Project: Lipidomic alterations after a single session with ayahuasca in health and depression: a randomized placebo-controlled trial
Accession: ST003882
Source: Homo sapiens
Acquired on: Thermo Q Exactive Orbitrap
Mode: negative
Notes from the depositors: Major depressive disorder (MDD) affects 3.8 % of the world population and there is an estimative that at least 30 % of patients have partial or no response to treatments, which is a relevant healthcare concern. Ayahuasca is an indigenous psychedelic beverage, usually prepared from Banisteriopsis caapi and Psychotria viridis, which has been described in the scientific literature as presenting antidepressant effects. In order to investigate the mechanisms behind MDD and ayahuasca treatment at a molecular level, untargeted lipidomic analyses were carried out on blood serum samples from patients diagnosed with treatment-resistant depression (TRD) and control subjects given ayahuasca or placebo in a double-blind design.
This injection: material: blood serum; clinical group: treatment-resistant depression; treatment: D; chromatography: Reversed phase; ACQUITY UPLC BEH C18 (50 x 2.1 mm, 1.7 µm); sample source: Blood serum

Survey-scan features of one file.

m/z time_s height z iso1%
257.240 492 1.5e5 - -
302.999 492 1.4e5 - -
412.895 492 1.1e5 - -
472.284 492 1.1e5 - -
843.593 493 3.9e5 - -
169.017 493 1.3e5 - -
341.196 493 1.2e5 - -
397.331 493 1.1e5 - -
298.247 493 1.1e5 - -
403.233 493 1.0e5 - -
241.181 493 9.2e4 - -
857.519 493 2.0e5 - -
509.358 493 1.5e5 - -
162.020 493 1.2e5 - -
113.926 494 1.7e5 - -
127.996 494 1.7e5 - -
229.108 494 1.3e5 - -
592.322 494 1.2e5 - -
303.145 494 1.1e5 - -
567.224 495 4.0e5 - -
763.587 495 2.4e5 - -
132.868 495 1.5e5 - -
183.033 495 1.5e5 - -
389.182 495 1.4e5 - -
383.316 495 1.3e5 - -
143.035 495 1.1e5 - -
387.329 495 1.0e5 - -
816.575 496 3.3e5 - -
187.098 496 2.1e5 - -
159.103 496 1.5e5 - -
382.012 496 1.5e5 - -
535.472 496 1.3e5 - -
441.018 496 1.3e5 - -
243.160 496 1.3e5 - -
160.974 496 1.3e5 - -
465.575 496 4.1e5 - -
789.612 496 2.4e5 - -
681.578 496 1.9e5 - -
411.348 496 1.6e5 - -
323.220 496 1.4e5 - -
495.318 496 1.3e5 - -
641.261 496 1.3e5 - -
775.613 497 3.6e5 - -
253.217 497 3.2e5 - -
351.221 497 2.1e5 - -
509.351 497 2.0e5 - -
691.560 497 1.9e5 - -
855.593 497 1.8e5 - -
715.286 497 1.3e5 - -
445.242 497 1.2e5 - -
287.045 497 1.2e5 - -
433.209 497 1.1e5 - -
312.899 497 1.1e5 - -
841.577 497 1.1e5 - -
165.056 497 8.1e4 - -
465.430 498 4.1e5 - -
778.586 498 1.8e5 1 78
283.155 498 1.3e5 - -
463.328 498 1.0e5 - -
137.027 498 3.9e5 - -
465.581 498 3.2e5 - -
156.981 498 2.5e5 - -
211.134 498 2.0e5 - -
846.616 498 1.9e5 - -
178.095 498 1.4e5 - -
224.023 498 1.4e5 - -
597.255 498 1.2e5 - -
566.272 498 1.2e5 - -
239.094 498 8.5e4 - -
325.238 498 8.3e4 - -
203.030 499 2.1e5 - -
264.946 499 1.5e5 - -
474.852 499 1.3e5 - -
423.260 499 1.1e5 - -
202.029 500 2.3e5 - -
280.236 500 2.1e5 - -
421.300 500 1.1e5 - -
278.001 500 9.9e4 - -
257.103 501 1.5e5 - -
173.118 501 1.5e5 - -
472.284 501 1.0e5 - -
381.337 501 3.2e5 - -
445.267 501 2.3e5 - -
159.979 501 2.1e5 - -
283.191 501 1.4e5 - -
259.155 501 1.1e5 - -
375.166 501 1.1e5 - -
312.299 501 1.1e5 - -
141.011 502 3.0e5 - -
126.905 502 2.1e5 - -
314.980 502 1.6e5 - -
173.082 502 1.5e5 - -
162.020 502 1.4e5 - -
141.062 502 1.4e5 - -
532.286 502 1.3e5 - -
157.006 502 1.2e5 - -
239.129 502 1.1e5 - -
497.316 503 3.4e5 - -
446.260 503 1.9e5 - -
476.985 503 1.4e5 - -
358.946 503 1.4e5 - -
396.984 503 1.2e5 - -
203.991 504 1.8e5 - -
412.896 504 1.7e5 - -
494.899 504 1.5e5 - -
302.999 504 1.4e5 - -
112.982 504 1.3e5 - -
132.923 504 2.1e5 - -
517.280 504 1.8e5 - -
621.262 504 1.8e5 - -
438.278 504 1.7e5 - -
101.061 504 1.5e5 - -
125.043 504 1.1e5 - -
267.233 505 2.3e5 - -
156.981 505 2.2e5 - -
465.035 506 4.6e5 - -
140.972 506 1.8e5 - -
408.286 506 1.5e5 - -
256.946 506 1.4e5 - -
433.317 506 1.1e5 - -
331.177 506 1.1e5 - -
396.931 506 3.0e5 - -
504.217 506 2.0e5 - -
487.209 506 1.8e5 - -
327.254 506 1.8e5 - -
675.542 506 1.6e5 - -
418.913 506 1.6e5 - -
629.302 506 1.5e5 - -
778.588 506 1.5e5 - -
141.092 506 1.3e5 - -
341.196 506 1.1e5 - -
717.462 507 2.4e5 - -
411.348 507 2.1e5 - -
401.219 507 2.0e5 - -
485.214 507 1.7e5 - -
213.015 507 1.5e5 - -
329.160 507 1.5e5 - -
853.534 507 1.5e5 - -
694.248 507 1.5e5 - -
217.108 507 1.4e5 - -
390.296 507 1.3e5 - -
414.887 508 2.3e5 - -
257.140 508 2.0e5 - -
224.993 508 2.0e5 - -
255.124 508 1.8e5 - -
336.964 508 1.7e5 - -
157.051 508 1.2e5 - -
217.014 509 3.5e5 - -
537.487 509 2.7e5 - -
671.294 509 2.2e5 - -
299.150 509 2.0e5 - -
345.155 509 1.6e5 - -
319.033 509 1.6e5 - -
330.893 509 1.3e5 - -
141.023 509 3.6e5 - -
522.238 509 3.5e5 - -
369.301 509 3.1e5 - -
625.287 509 2.5e5 - -
257.240 509 1.9e5 - -
466.041 509 1.7e5 - -
621.299 509 1.5e5 - -
137.027 510 4.4e5 - -
434.933 510 2.4e5 - -
687.541 510 2.2e5 - -
298.247 510 1.6e5 - -
285.026 510 1.6e5 - -
241.144 510 1.3e5 - -
775.613 511 4.0e5 1 49
565.268 511 3.9e5 - -
509.357 511 3.2e5 - -
466.265 511 2.5e5 - -
248.080 511 1.9e5 - -
413.221 511 1.8e5 - -
465.204 511 1.7e5 - -
183.033 511 1.6e5 - -
794.570 511 1.4e5 - -
453.394 511 1.4e5 - -
465.578 511 4.9e5 - -
465.047 511 3.6e5 - -
460.330 511 3.5e5 - -
691.339 511 1.8e5 - -
141.062 511 1.7e5 - -
551.343 511 1.7e5 - -
197.963 511 1.5e5 - -
301.166 511 1.5e5 - -
449.099 511 1.4e5 - -
306.026 511 1.3e5 - -
415.198 511 1.2e5 - -
215.010 512 2.4e5 - -
336.910 512 2.1e5 - -
118.969 512 2.1e5 - -
532.286 512 2.0e5 - -
168.020 512 1.6e5 - -
471.260 512 1.4e5 - -
423.384 513 4.4e5 - -
407.265 513 4.0e5 - -
391.316 513 3.6e5 - -
829.545 513 2.1e5 - -
271.119 513 1.9e5 - -
394.981 513 1.8e5 - -
